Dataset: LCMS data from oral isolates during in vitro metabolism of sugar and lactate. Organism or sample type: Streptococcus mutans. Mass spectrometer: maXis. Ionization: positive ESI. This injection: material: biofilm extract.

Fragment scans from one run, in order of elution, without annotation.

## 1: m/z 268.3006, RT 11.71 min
100.9803	45
130.1612	47
135.0005	100
137.0445	26
158.1554	40
161.1330	29
167.0138	30
171.1152	47
183.0307	27
197.1148	62
199.9948	36
202.9014	46
203.1311	60
206.9984	49
213.1596	45
214.2204	77
215.1779	36
227.1757	50
228.2298	34
229.2262	50
268.3025	36

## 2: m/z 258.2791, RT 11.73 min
177.0440	43
177.1658	28
194.1115	28
199.1177	50
214.7986	44
215.9201	27
217.8839	39
233.2875	19
239.8687	49
258.2786	100

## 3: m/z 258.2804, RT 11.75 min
141.9854	49
148.1163	30
158.9275	21
199.8625	34
211.9322	27
215.2071	31
216.2096	39
217.0415	34
225.1673	54
229.9286	49
233.0352	42
256.2629	41
258.2781	100

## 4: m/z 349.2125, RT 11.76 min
121.0655	5
131.0083	7
135.0042	7
153.0149	5
157.0963	6
166.9855	4
179.9075	7
239.8840	7
245.1060	7
262.9228	5
263.0583	4
265.8611	7
281.9525	4
283.1200	5
288.2362	4
288.9293	9
289.0003	3
291.2817	6
293.0847	4
297.1531	6
303.2253	7
304.2310	7
305.2420	5
306.2512	4
307.2621	5
309.2138	29
310.2239	4
311.2378	4
327.2255	5
329.2354	4
331.7390	6
347.2972	7
347.7090	3
349.2100	100

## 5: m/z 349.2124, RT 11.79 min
91.0536	5
105.0748	6
137.0468	4
163.1451	6
180.9983	5
217.1179	7
235.0417	6
291.2614	4
297.1395	7
305.2386	5
307.2482	5
307.2726	4
308.2502	6
309.2188	7
309.2678	5
310.2310	3
311.2238	5
312.2428	9
327.2163	4
335.1551	7
346.7672	4
347.1008	2
347.1416	3
347.2528	5
349.2123	100

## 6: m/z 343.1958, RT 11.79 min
132.9946	14
133.0390	13
143.0832	15
147.1153	16
151.0078	11
156.0107	9
163.1477	7
172.0981	14
173.0497	9
175.1507	15
183.0281	11
185.0476	10
189.0459	11
194.0311	16
194.0616	15
197.0255	14
202.9581	10
214.0322	17
217.0534	13
223.1681	9
245.0905	13
249.0413	13
251.0996	17
257.0729	10
268.1505	9
271.0949	9
285.2000	14
287.1021	13
287.2336	10
298.9364	11
300.9182	12
305.2494	13
309.1453	12
325.1891	10
338.1713	12
343.1949	100

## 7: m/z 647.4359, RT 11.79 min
109.1009	8
135.0019	9
163.0333	12
179.0490	9
196.9780	11
211.0294	7
253.2708	8
264.2742	8
300.0764	12
327.2127	13
328.2287	9
329.2282	10
334.9875	10
335.2171	12
343.1935	100
344.1928	15
345.2022	8
345.2383	8
347.1935	8
361.1963	9
362.2002	11
363.2425	13
364.2635	8
371.1825	9
393.3002	10
438.2424	10
521.4524	9
573.1744	8
578.1977	11
581.4564	10
585.2441	9
624.1754	8
630.9757	8
633.6380	13
644.0141	44
645.0150	16

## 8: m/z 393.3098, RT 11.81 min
96.0873	6
107.0856	7
136.9327	6
145.1042	5
173.1361	5
175.0794	7
184.0702	6
202.1367	5
218.9987	5
227.2177	6
247.2512	7
266.2831	8
282.2792	11
283.2786	12
286.1822	6
296.9474	6
299.1910	5
304.2658	5
304.9431	7
308.7255	6
309.2397	6
317.7351	8
323.8231	5
331.2100	7
339.6624	6
349.0017	4
350.9974	5
351.3181	5
351.9600	6
352.2924	4
356.3457	6
360.0369	4
370.7493	7
384.8173	8
391.2150	5
393.3100	100

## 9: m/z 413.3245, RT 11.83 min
124.0841	11
135.1222	5
135.9447	14
173.0838	8
182.0305	9
184.0742	12
198.9661	10
216.9449	15
244.9066	11
262.9196	15
264.2638	9
280.2875	10
303.1664	10
317.1607	7
319.1848	11
327.1047	9
328.2395	15
331.2136	11
337.2021	8
343.1853	8
346.9413	7
355.2120	12
359.2594	9
367.3199	7
369.1875	9
373.2481	7
374.0213	6
385.3406	11
386.9401	6
397.3521	5
403.2968	12
405.2417	9
411.0878	8
411.3883	16
411.8023	11
413.3210	100

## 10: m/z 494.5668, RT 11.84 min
180.1532	10
216.9243	12
223.1740	10
249.1764	10
264.1602	13
265.0862	12
270.3090	9
288.9361	8
315.0024	9
325.2141	10
339.1015	9
359.0293	11
361.8896	9
380.2282	11
388.8626	9
397.0744	11
406.2159	8
409.3707	10
426.3340	10
451.8195	12
452.3442	10
458.8435	7
459.3723	17
464.9899	9
470.8965	11
492.5473	5
492.8212	10
494.5663	100

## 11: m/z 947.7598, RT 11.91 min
158.9626	5
162.9544	6
315.2354	6
318.9921	6
319.1919	62
320.2000	22
321.2053	5
323.1748	6
325.2068	7
337.2046	80
337.2711	9
337.3482	5
338.2054	22
347.0005	5
354.2036	5
355.2142	17
457.2971	6
477.7662	6
491.1613	7
548.9641	5
607.4040	6
619.3118	6
620.4813	6
631.1154	6
631.1906	13
632.1791	6
633.2420	6
633.4769	100
634.4770	51
635.4803	11
636.1550	6
636.4775	9
638.1896	6
746.8463	6
794.5690	5
945.5844	7

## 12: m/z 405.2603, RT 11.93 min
116.0492	9
163.1475	8
172.1152	10
175.1319	11
182.1164	8
184.0728	48
251.0962	12
264.2733	17
265.2480	6
281.1710	10
305.2384	5
321.2174	5
328.3150	7
337.2129	7
337.2717	100
337.7284	5
338.2777	37
339.2765	11
357.2251	9
359.2441	7
399.3458	8
400.2451	7
403.1089	11

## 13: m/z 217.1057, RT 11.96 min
144.0393	6
169.0854	6
170.0910	8
174.1090	7
177.1234	9
183.0442	7
186.1238	16
186.1557	8
192.1174	5
194.2057	10
195.1331	10
203.1640	13
217.1057	100

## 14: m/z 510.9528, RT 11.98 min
180.1717	5
310.3080	10
310.3604	5
311.2890	6
311.3140	17
322.2486	4
328.3227	24
329.3248	15
330.3250	5
331.9962	6
338.2735	4
347.2154	5
347.2927	57
347.7931	28
347.9575	5
348.2963	9
352.2659	4
354.2699	21
356.3002	22
356.7986	10
366.2674	43
367.1862	4
367.2671	7
367.8119	9
369.2066	14
370.2092	5
372.2723	11
373.2772	7
384.2760	20
385.2840	12
386.2823	5
494.1471	5
508.4277	6
508.5821	4
509.2672	6
510.9526	100

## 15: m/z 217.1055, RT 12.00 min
135.1151	8
156.0950	7
176.9697	8
186.1183	6
187.1242	7
195.1302	11
197.1258	5
202.1535	5
203.1658	8
217.1033	100

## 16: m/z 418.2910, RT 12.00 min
166.0838	7
167.0831	7
180.9606	8
184.0728	15
210.9626	7
278.2883	6
279.9274	6
291.1014	6
339.1818	6
348.4327	5
350.3011	100
351.3099	15
352.2930	5
358.2563	8
369.2177	6
370.1973	5
372.2896	11
373.2093	5
373.2439	5
377.2764	7
398.2805	4
399.7036	4
400.3007	6
416.2726	7

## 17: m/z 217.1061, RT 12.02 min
100.9402	6
135.0018	5
144.0798	6
177.0121	6
183.1113	5
204.0139	6
208.1163	5
210.1367	8
217.1056	100

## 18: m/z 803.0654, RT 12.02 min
116.0530	27
172.1158	60
173.1180	7
184.0734	17
432.9947	100
433.9992	14
434.9942	39
435.9962	11
436.9857	5
471.1041	17
472.1069	5
473.1034	10

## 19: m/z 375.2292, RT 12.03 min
118.0726	8
128.1440	6
129.1346	5
132.0611	4
148.0270	7
172.1171	16
173.1194	9
204.0871	100
205.0919	22
206.0833	78
207.0851	20
208.0771	9
209.0780	4
309.2009	4
362.1467	4
375.2258	14

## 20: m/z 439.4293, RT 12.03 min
119.0809	7
136.9325	10
152.9409	8
172.1161	7
173.1213	11
201.1985	18
209.0908	13
258.0212	12
273.1760	10
283.2616	43
284.2581	7
297.1460	10
308.9875	9
320.3012	7
326.1979	11
336.2815	8
350.3076	7
354.9941	11
361.2005	9
371.9646	9
375.2150	10
375.9671	13
393.2890	17
395.2122	7
396.0673	17
396.2416	9
399.2502	9
416.3091	14
420.8245	11
422.3364	12
428.3082	15
434.1104	7
437.1938	9
437.3638	8
437.4049	9
439.4236	100

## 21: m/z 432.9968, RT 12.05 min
116.0513	10
119.0853	14
125.1281	14
151.0345	11
172.1157	68
173.1150	11
174.1272	11
176.0628	15
180.9552	10
200.0115	14
204.1021	12
222.0395	11
226.9536	12
249.9212	9
265.2674	10
312.2987	13
315.1646	11
345.9742	9
349.2059	11
354.0311	13
374.2750	13
375.3153	9
389.3392	9
389.3864	11
393.0558	100
393.1931	11
394.0604	38
395.0602	43
401.2665	15
409.2454	10
410.3009	9
412.2867	11
415.3149	16
431.2996	15
431.3450	9
432.9908	15

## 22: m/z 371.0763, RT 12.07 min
128.1432	5
172.1158	12
204.0879	100
205.0900	12
206.0841	9

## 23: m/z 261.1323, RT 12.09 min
80.9745	7
203.1451	6
204.1391	5
222.1730	4
236.0311	5
246.1101	5
259.1002	5
259.1253	10
259.2855	7
261.1309	100

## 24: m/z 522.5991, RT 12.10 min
125.9845	8
135.0087	9
135.1105	12
150.1285	17
183.0683	13
184.0741	9
184.9147	9
187.1378	8
190.9220	12
203.9856	11
216.0983	9
242.2725	9
243.2275	5
243.9357	7
313.2455	5
326.8201	9
350.2890	10
366.0620	9
392.9880	9
424.7981	6
432.3293	9
439.9393	7
455.8596	5
461.2249	7
479.2984	7
485.3825	6
492.8782	5
501.7366	6
502.3207	12
516.6096	9
519.3362	8
519.4723	11
520.3118	8
520.3844	7
520.4969	10
522.5967	100

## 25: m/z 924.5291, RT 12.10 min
116.0540	22
156.0702	10
172.1146	69
173.1176	10
183.9526	9
208.0791	10
226.9492	11
227.0765	11
309.1520	10
324.1058	9
391.0964	9
392.1013	9
393.0522	89
394.0564	46
395.0551	25
396.0793	14
469.9119	10
553.2562	100
553.4536	42
554.2581	60
554.4597	19
554.5501	10
555.2658	25
556.4498	9
558.7902	13
583.3962	11
599.4984	10
602.6015	12
665.8324	9
765.2925	12
794.6154	11
867.9464	12
921.5532	10
921.6547	9
922.0162	15
922.7982	12

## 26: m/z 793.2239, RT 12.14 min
116.0546	12
117.0547	10
156.1383	18
172.1146	100
184.0712	53
184.0956	10
268.0329	11
288.0264	9
384.2080	12
423.1595	11
432.9948	91
433.9902	31
434.9886	39
435.9958	10
438.3793	11
449.3730	10
471.1083	15
473.0941	13
474.1068	17
479.3287	10
511.2675	9
551.3162	10
614.5511	9
627.2428	49
628.2452	12
629.2473	24
629.4560	11
630.2294	16
636.8775	10
722.8606	9
749.5239	10
751.6068	11
775.5281	9
775.5779	10
790.6144	12
793.2210	22

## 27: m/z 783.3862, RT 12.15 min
116.0544	34
117.0544	7
120.9657	10
124.9982	10
128.1447	15
135.0087	8
156.1365	57
172.1149	51
173.1164	18
179.9954	7
184.0732	100
264.2647	12
270.9700	13
286.0305	8
288.0399	8
352.1065	14
365.1828	10
383.2192	16
396.1663	8
419.3234	12
420.3315	8
423.1536	76
424.1585	17
425.1542	52
426.1570	8
439.1334	10
441.1269	10
471.1064	16
473.1075	21
588.2610	8
627.2404	12
629.2363	10
779.5225	7
780.1572	8
781.6017	11
783.3807	100

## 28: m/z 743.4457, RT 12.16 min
116.0527	17
172.1154	56
173.1188	8
184.0728	6
383.2160	100
384.2177	21
385.2142	10

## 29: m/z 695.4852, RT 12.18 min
116.0535	24
118.0495	5
172.1157	59
173.1179	7
335.2544	22
336.2622	7
383.2149	100
384.2171	19
385.2089	6

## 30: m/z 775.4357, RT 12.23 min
399.2110	100
400.2139	29
401.2070	10

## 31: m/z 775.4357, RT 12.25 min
184.0736	10
243.0694	4
399.2103	100
400.2133	30
401.2060	11

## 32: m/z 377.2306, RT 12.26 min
119.0527	10
124.9997	13
147.1152	10
156.1379	100
157.1423	13
178.9024	10
184.0714	11
198.1386	7
200.9809	11
202.9012	9
208.1939	8
226.9446	9
228.9186	7
240.9052	9
264.2723	8
264.9595	12
267.1312	5
312.3163	8
329.2423	8
338.7824	16
346.2074	9
356.6572	17
362.9804	9
363.3369	10
365.1411	16
366.1495	9
368.2661	9
374.3790	6
375.2343	8
375.2729	12
377.2346	12

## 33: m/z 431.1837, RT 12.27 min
107.9501	12
123.0155	18
125.0947	8
134.9995	12
150.1358	7
152.0611	10
166.0608	13
172.1136	11
172.9998	8
173.1176	9
179.1234	8
184.0713	11
185.0798	13
198.9631	12
210.0930	12
211.8597	10
226.9558	7
262.0552	12
290.2804	9
293.1458	11
311.2902	7
313.1997	8
316.8238	10
340.2419	10
362.9387	8
367.2388	11
384.8794	9
385.7857	7
386.7596	12
389.2136	8
393.3866	7
412.2943	8
421.8376	10
428.2887	11
428.8192	15
431.1805	100

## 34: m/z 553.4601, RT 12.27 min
107.9625	7
128.1403	12
150.0943	16
267.2255	19
273.1300	9
277.1441	11
278.9461	12
291.1422	9
308.1765	15
327.2303	15
348.9456	10
356.9880	12
366.8620	12
383.3231	11
399.2084	10
402.2142	14
411.2650	8
421.1839	7
438.8963	8
440.8873	12
490.1382	11
503.4319	12
533.2565	15
533.3852	7
536.6028	10
550.3355	9
550.5503	7
550.6226	14
550.6577	8
551.3725	12
551.5057	13
551.6370	9
553.4579	100

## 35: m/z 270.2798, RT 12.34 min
135.0041	11
164.9624	14
198.9939	14
219.2046	6
251.2506	18
254.2532	12
270.2795	100

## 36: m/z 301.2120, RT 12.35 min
85.1036	10
107.0505	6
107.0855	9
118.0948	6
132.1108	7
154.0826	7
171.1411	7
174.1561	8
196.1379	7
211.1597	8
217.0971	6
223.2035	6
236.2084	5
241.2482	10
258.2481	23
259.2599	7
281.1708	8
299.2114	5
299.2665	5
301.2122	100

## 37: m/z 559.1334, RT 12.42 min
134.9995	9
150.1261	7
173.0810	10
173.1386	9
178.9051	9
217.1910	9
217.9483	12
253.1027	8
254.2438	8
266.9589	10
274.1176	9
301.2083	7
304.0747	14
339.2772	8
355.2080	10
362.9350	9
387.0181	15
404.2165	9
406.4161	8
421.9073	10
428.3043	14
430.8988	9
447.3883	7
451.3201	10
458.2593	8
469.3987	7
474.7389	10
493.8287	9
515.2806	7
538.3516	11
542.3394	11
556.4500	9
556.4875	9
556.5814	11
559.1313	100

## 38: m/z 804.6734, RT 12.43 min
126.0023	5
146.9861	7
184.0730	100
185.0754	9
185.2234	5
186.0752	6
200.9499	5
217.1001	5
226.9566	5
265.2772	5
270.9767	6
295.1939	4
301.2149	5
363.2574	5
381.0277	5
397.3755	5
402.2662	6
421.2902	5
491.4257	6
495.5771	6
522.5887	5
603.5366	5
666.8137	6
746.0033	5
760.0549	5
768.5223	5
774.5519	5
781.5367	5
781.6202	4
787.5880	5
800.7012	4
801.6041	5
801.6804	20
802.6154	6
802.6835	7
804.6633	20

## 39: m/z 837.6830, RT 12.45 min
125.0004	11
146.9815	18
164.9881	10
174.0801	9
184.0748	100
185.0664	13
226.9520	9
238.9571	11
271.9802	11
294.9102	11
367.2245	10
385.9619	11
402.0150	11
432.1021	11
473.2183	10
478.3493	11
495.5641	9
519.3683	12
553.2531	11
553.4569	51
554.4662	22
555.4803	10
556.4736	10
614.6503	10
652.5682	9
653.6129	10
654.6109	19
655.5922	10
656.6216	15
775.5374	14
833.6838	21
834.5817	15
834.6631	13
835.5984	13
835.6764	21
837.6746	20

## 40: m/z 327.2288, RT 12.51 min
108.0846	4
109.1008	6
117.0720	4
122.1079	4
149.0940	3
151.9556	2
182.1647	4
195.0664	3
196.1770	4
224.8539	2
242.8615	5
248.2507	13
259.1094	5
261.8975	4
265.2512	3
266.2570	7
271.2356	2
284.0281	5
284.2629	6
285.2738	3
286.2854	5
286.9637	3
287.3095	5
288.3071	4
301.0078	3
304.2206	2
310.1642	3
310.3115	3
311.2976	4
325.1673	3
325.2061	8
325.2274	7
325.2714	2
327.2267	100
